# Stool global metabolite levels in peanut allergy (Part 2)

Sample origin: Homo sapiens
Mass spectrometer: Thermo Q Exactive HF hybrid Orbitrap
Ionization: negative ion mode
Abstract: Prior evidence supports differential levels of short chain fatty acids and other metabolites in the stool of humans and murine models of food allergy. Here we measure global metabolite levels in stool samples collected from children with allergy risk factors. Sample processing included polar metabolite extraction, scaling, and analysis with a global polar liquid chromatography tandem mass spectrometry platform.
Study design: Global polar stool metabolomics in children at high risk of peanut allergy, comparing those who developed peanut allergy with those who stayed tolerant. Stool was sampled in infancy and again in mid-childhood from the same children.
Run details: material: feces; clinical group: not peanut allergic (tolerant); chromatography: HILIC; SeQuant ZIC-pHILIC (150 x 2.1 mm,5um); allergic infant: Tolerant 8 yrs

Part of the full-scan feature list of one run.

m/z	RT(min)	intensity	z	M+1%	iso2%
417.1517	7.62	6.5e4	-	-	-
186.0404	7.62	6.2e4	-	-	-
140.0345	7.62	5.7e4	-	-	-
123.9880	7.65	2.1e5	-	-	-
133.0497	7.65	1.8e5	-	-	-
228.0982	7.65	1.4e5	-	-	-
129.7350	7.65	1.4e5	-	-	-
142.0503	7.65	1.4e5	-	-	-
274.1407	7.65	1.2e5	-	-	-
279.0845	7.65	1.1e5	-	-	-
143.0706	7.65	9.5e4	-	-	-
143.0343	7.65	9.4e4	-	-	-
129.0550	7.65	8.3e4	-	-	-
292.0131	7.65	8.2e4	-	-	-
265.0828	7.65	7.6e4	-	-	-
241.0392	7.65	6.9e4	-	-	-
331.1620	7.65	6.8e4	-	-	-
170.0451	7.65	5.5e4	-	-	-
166.0502	7.65	5.3e4	-	-	-
213.0877	7.67	2.8e5	-	-	-
142.0501	7.67	2.3e5	-	-	-
196.0722	7.67	1.6e5	-	-	-
484.1133	7.67	1.3e5	-	-	-
130.4392	7.67	1.3e5	-	-	-
142.0863	7.67	1.0e5	-	-	-
145.0498	7.67	9.8e4	-	-	-
239.1285	7.67	9.5e4	-	-	-
97.0285	7.67	9.1e4	-	-	-
237.0978	7.67	8.7e4	-	-	-
333.0763	7.67	8.2e4	-	-	-
288.1086	7.67	8.1e4	-	-	-
188.0561	7.67	7.7e4	-	-	-
272.0776	7.70	3.0e5	-	-	-
128.0604	7.70	2.9e5	-	-	-
127.0394	7.70	2.3e5	-	-	-
150.0415	7.70	1.7e5	-	-	-
121.0289	7.70	1.7e5	-	-	-
131.0837	7.70	1.6e5	-	-	-
217.0095	7.70	1.5e5	-	-	-
263.0405	7.70	1.5e5	-	-	-
